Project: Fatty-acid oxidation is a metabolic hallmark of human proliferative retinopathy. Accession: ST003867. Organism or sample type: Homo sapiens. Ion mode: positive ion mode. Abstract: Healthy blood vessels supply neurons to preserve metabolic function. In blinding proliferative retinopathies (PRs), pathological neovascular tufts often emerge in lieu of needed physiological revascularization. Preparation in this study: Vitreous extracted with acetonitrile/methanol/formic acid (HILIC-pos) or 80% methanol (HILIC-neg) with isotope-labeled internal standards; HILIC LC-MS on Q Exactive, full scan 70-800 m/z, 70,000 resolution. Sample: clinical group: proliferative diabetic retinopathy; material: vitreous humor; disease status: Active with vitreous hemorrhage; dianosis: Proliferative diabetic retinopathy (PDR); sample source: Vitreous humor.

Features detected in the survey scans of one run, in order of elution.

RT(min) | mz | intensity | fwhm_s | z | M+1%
4.25 | 419.975 | 2.2e5 | 32 | - | -
4.25 | 152.009 | 1.2e5 | 10 | - | -
4.25 | 245.083 | 2.8e5 | 14 | - | -
4.25 | 209.061 | 1.8e5 | 12 | - | -
4.26 | 614.484 | 1.7e5 | 35 | - | -
4.26 | 678.479 | 1.1e5 | 8 | - | -
4.27 | 286.103 | 7.6e5 | 10 | - | -
4.29 | 158.081 | 8.4e5 | 10 | 1 | 9
4.29 | 286.076 | 1.1e5 | 9 | - | -
4.30 | 141.041 | 1.5e6 | 11 | 1 | 4
4.30 | 114.091 | 8.4e5 | 26 | - | -
4.30 | 314.091 | 1.2e5 | 6 | - | -
4.30 | 201.123 | 9.9e4 | 8 | - | -
4.31 | 210.062 | 1.2e6 | 12 | - | -
4.31 | 170.033 | 8.6e5 | 12 | - | -
4.31 | 158.118 | 5.4e5 | 7 | - | -
4.31 | 227.996 | 2.4e5 | 5 | - | -
4.31 | 372.114 | 1.5e5 | 63 | - | -
4.31 | 287.107 | 1.1e5 | 9 | - | -
4.31 | 155.064 | 2.2e5 | 10 | - | -
4.31 | 75.055 | 1.9e5 | 6 | - | -
4.31 | 298.097 | 1.5e5 | 6 | - | -
4.32 | 153.066 | 1.3e6 | 2 | - | -
4.32 | 112.051 | 9.4e5 | 10 | - | -
4.32 | 147.076 | 2.0e5 | 2 | - | -
4.32 | 82.945 | 1.7e5 | 3 | - | -
4.32 | 403.010 | 1.7e5 | 7 | - | -
4.32 | 270.958 | 1.4e5 | 4 | - | -
4.33 | 195.113 | 8.9e5 | 7 | 1 | 10
4.33 | 144.102 | 5.1e5 | 9 | - | -
4.33 | 191.018 | 4.2e5 | 10 | - | -
4.33 | 185.031 | 3.7e5 | 11 | - | -
4.33 | 215.089 | 1.8e5 | 19 | - | -
4.33 | 167.020 | 1.3e5 | 11 | - | -
4.33 | 224.988 | 1.3e5 | 12 | - | -
4.33 | 226.107 | 1.1e5 | 7 | - | -
4.34 | 133.086 | 2.5e5 | 10 | - | -
4.34 | 169.039 | 2.5e5 | 8 | - | -
4.34 | 72.081 | 1.7e5 | 68 | - | -
4.34 | 233.150 | 1.2e5 | 7 | - | -
4.34 | 177.112 | 1.1e5 | 10 | - | -
4.34 | 126.030 | 9.8e4 | 11 | - | -
4.35 | 127.039 | 1.4e6 | 7 | - | -
4.35 | 415.212 | 1.1e6 | 2 | 1 | 26
4.35 | 213.000 | 3.4e5 | 10 | - | -
4.35 | 114.066 | 2.6e5 | 5 | - | -
4.35 | 162.112 | 2.2e5 | 14 | - | -
4.35 | 172.097 | 1.8e5 | 10 | - | -
4.35 | 460.269 | 1.6e5 | 5 | - | -
4.35 | 232.064 | 1.6e5 | 9 | - | -
4.35 | 204.123 | 1.5e5 | 14 | - | -
4.35 | 392.067 | 1.4e5 | 10 | - | -
4.35 | 282.994 | 1.3e5 | 12 | - | -
4.35 | 214.094 | 1.1e5 | 36 | - | -
4.35 | 137.060 | 1.0e5 | 14 | - | -
4.35 | 104.107 | 1.0e5 | 23 | - | -
4.36 | 138.055 | 5.2e5 | 9 | - | -
4.36 | 169.040 | 2.4e5 | 8 | - | -
4.36 | 214.084 | 2.2e5 | 10 | - | -
4.36 | 120.995 | 1.8e5 | 10 | - | -
4.36 | 230.088 | 1.2e5 | 6 | - | -
4.36 | 126.091 | 1.2e5 | 6 | - | -
4.36 | 228.134 | 1.1e5 | 9 | - | -
4.37 | 408.063 | 2.0e5 | 9 | - | -
4.37 | 196.126 | 1.7e5 | 9 | - | -
4.38 | 175.006 | 1.2e5 | 7 | - | -
4.38 | 147.011 | 1.1e5 | 11 | - | -
4.38 | 204.069 | 1.1e5 | 10 | - | -
4.38 | 295.048 | 1.0e5 | 9 | - | -
4.38 | 464.218 | 1.0e5 | 5 | - | -
4.38 | 99.080 | 4.1e5 | 37 | - | -
4.38 | 168.066 | 2.4e5 | 16 | - | -
4.38 | 250.074 | 1.6e5 | 9 | - | -
4.38 | 672.526 | 1.1e5 | 19 | 1 | 56
4.38 | 483.080 | 1.0e5 | 4 | - | -
4.39 | 366.067 | 5.5e5 | 7 | - | -
4.39 | 369.352 | 1.5e5 | 7 | - | -
4.40 | 186.076 | 3.3e5 | 14 | - | -
4.40 | 214.084 | 2.9e5 | 15 | - | -
4.40 | 200.143 | 1.8e5 | 3 | - | -
4.40 | 104.071 | 1.5e5 | 5 | - | -
4.41 | 173.067 | 4.0e5 | 8 | - | -
4.41 | 205.016 | 3.1e5 | 10 | - | -
4.41 | 402.106 | 1.7e5 | 6 | - | -
4.41 | 177.043 | 1.5e5 | 48 | - | -
4.42 | 276.075 | 1.5e5 | 7 | - | -
4.43 | 127.039 | 1.7e6 | 12 | - | -
4.43 | 270.095 | 2.7e5 | 11 | - | -
4.43 | 259.165 | 1.5e5 | 8 | - | -
4.43 | 658.510 | 1.5e5 | 23 | - | -
4.43 | 258.064 | 1.4e5 | 8 | - | -
4.44 | 99.044 | 3.5e5 | 17 | - | -
4.44 | 302.071 | 2.8e5 | 15 | - | -
4.44 | 234.222 | 1.3e5 | 4 | - | -
4.44 | 310.119 | 1.1e5 | 12 | - | -
4.45 | 88.039 | 5.8e5 | 7 | - | -
4.45 | 80.948 | 3.5e5 | 9 | - | -
4.45 | 175.050 | 2.9e5 | 11 | - | -
4.45 | 198.091 | 2.1e5 | 11 | 1 | 19
4.45 | 77.039 | 1.2e5 | 15 | - | -
4.46 | 158.045 | 1.7e6 | 7 | 1 | 6
4.46 | 445.125 | 1.2e5 | 10 | - | -
4.46 | 644.494 | 1.1e5 | 17 | - | -
4.47 | 116.034 | 2.0e5 | 7 | - | -
4.48 | 274.122 | 1.4e5 | 7 | - | -
4.48 | 206.190 | 1.1e5 | 5 | - | -
4.49 | 332.331 | 7.5e5 | 14 | - | -
4.49 | 505.157 | 2.3e5 | 6 | 1 | 29
4.49 | 185.092 | 2.1e5 | 8 | - | -
4.49 | 121.072 | 1.4e5 | 5 | - | -
4.49 | 270.316 | 1.3e5 | 13 | - | -
4.49 | 219.080 | 1.1e5 | 8 | - | -
4.50 | 550.629 | 5.7e5 | 8 | 1 | 41
4.50 | 220.081 | 1.6e5 | 10 | - | -
4.50 | 655.316 | 1.4e5 | 3 | - | -
4.51 | 522.597 | 1.4e5 | 12 | 1 | 38
4.51 | 169.061 | 1.0e5 | 10 | - | -
4.52 | 262.180 | 5.6e5 | 20 | 1 | 22
4.52 | 186.222 | 4.5e5 | 14 | 1 | 14
4.52 | 304.300 | 3.9e5 | 14 | 1 | 26
4.52 | 230.248 | 2.8e5 | 7 | 1 | 19
4.52 | 259.075 | 2.8e5 | 7 | - | -
4.52 | 333.335 | 1.7e5 | 14 | - | -
4.52 | 242.126 | 1.5e5 | 6 | - | -
4.52 | 242.284 | 1.2e5 | 9 | - | -
4.52 | 156.984 | 1.0e5 | 19 | - | -
4.52 | 298.347 | 2.6e5 | 10 | 1 | 23
4.52 | 326.378 | 2.1e5 | 14 | 1 | 22
4.52 | 368.425 | 2.1e5 | 12 | - | -
4.52 | 360.362 | 1.9e5 | 14 | - | -
4.52 | 245.174 | 1.5e5 | 6 | - | -
4.52 | 214.253 | 1.0e5 | 7 | - | -
4.53 | 97.028 | 1.0e6 | 14 | - | -
4.53 | 109.028 | 3.8e5 | 15 | - | -
4.53 | 376.267 | 2.1e5 | 10 | - | -
4.53 | 320.204 | 1.6e5 | 13 | - | -
4.53 | 81.033 | 1.5e5 | 14 | - | -
4.53 | 205.082 | 1.2e5 | 8 | - | -
4.53 | 302.071 | 1.2e5 | 2 | - | -
4.54 | 145.050 | 1.6e6 | 16 | - | -
4.54 | 180.087 | 1.4e6 | 15 | 1 | 5
4.54 | 226.038 | 8.0e5 | 2 | - | -
4.54 | 162.076 | 6.7e5 | 16 | - | -
4.54 | 208.027 | 5.4e5 | 2 | - | -
4.54 | 240.071 | 3.8e5 | 2 | - | -
4.54 | 204.087 | 3.6e5 | 3 | - | -
4.54 | 214.038 | 3.5e5 | 2 | - | -
4.54 | 271.146 | 3.2e5 | 2 | - | -
4.54 | 212.059 | 2.6e5 | 2 | - | -
4.54 | 251.047 | 2.4e5 | 3 | - | -
4.54 | 219.036 | 2.3e5 | 2 | - | -
4.54 | 287.141 | 2.2e5 | 2 | - | -
4.54 | 229.881 | 2.2e5 | 3 | - | -
4.54 | 246.908 | 1.9e5 | 3 | - | -
4.54 | 227.884 | 1.9e5 | 2 | - | -
4.54 | 199.168 | 1.8e5 | 6 | - | -
4.54 | 238.038 | 1.8e5 | 2 | - | -
4.54 | 115.039 | 1.4e5 | 15 | - | -
4.54 | 123.080 | 1.3e5 | 25 | - | -
4.54 | 244.911 | 1.3e5 | 3 | - | -
4.54 | 231.878 | 1.2e5 | 2 | - | -
4.54 | 248.020 | 1.2e5 | 2 | - | -
4.54 | 339.289 | 1.1e5 | 3 | - | -
4.55 | 199.083 | 8.4e5 | 7 | 1 | 7
4.55 | 198.097 | 7.9e5 | 3 | - | -
4.55 | 190.071 | 7.2e5 | 8 | 1 | 8
4.55 | 261.090 | 5.8e5 | 8 | 1 | 12
4.55 | 273.169 | 4.8e5 | 7 | 1 | 14
4.55 | 163.060 | 4.7e5 | 14 | - | -
4.55 | 171.088 | 3.8e5 | 7 | - | -
4.55 | 185.067 | 3.4e5 | 3 | - | -
4.55 | 172.060 | 3.2e5 | 9 | - | -
4.55 | 167.056 | 2.7e5 | 3 | - | -
4.55 | 205.034 | 2.2e5 | 2 | - | -
4.55 | 157.072 | 2.2e5 | 3 | - | -
4.55 | 169.050 | 1.9e5 | 4 | - | -
4.55 | 148.060 | 1.7e5 | 9 | - | -
4.55 | 220.025 | 1.6e5 | 3 | - | -
4.55 | 210.097 | 1.6e5 | 3 | - | -
4.55 | 318.118 | 1.6e5 | 3 | - | -
4.55 | 223.081 | 1.5e5 | 3 | - | -
4.55 | 157.050 | 1.5e5 | 4 | - | -
4.55 | 311.968 | 1.5e5 | 4 | - | -
4.55 | 190.014 | 1.4e5 | 2 | - | -
4.55 | 187.060 | 1.4e5 | 5 | - | -
4.55 | 478.146 | 1.1e5 | 19 | - | -
4.55 | 139.039 | 1.1e5 | 7 | - | -
4.56 | 142.061 | 1.3e6 | 4 | 1 | 4
4.56 | 223.988 | 8.5e5 | 13 | - | -
4.56 | 490.182 | 5.5e5 | 2 | 1 | 19
4.56 | 271.165 | 4.3e5 | 7 | 1 | 15
4.56 | 225.168 | 2.4e5 | 8 | - | -
4.56 | 227.139 | 1.6e5 | 7 | - | -
4.56 | 356.941 | 1.5e5 | 2 | - | -
4.56 | 354.944 | 1.4e5 | 2 | - | -
4.56 | 77.039 | 1.3e5 | 4 | - | -
4.56 | 245.059 | 1.3e5 | 3 | - | -
4.56 | 211.997 | 1.0e5 | 3 | - | -
4.57 | 140.054 | 1.9e5 | 11 | - | -
4.57 | 306.148 | 1.6e5 | 2 | - | -
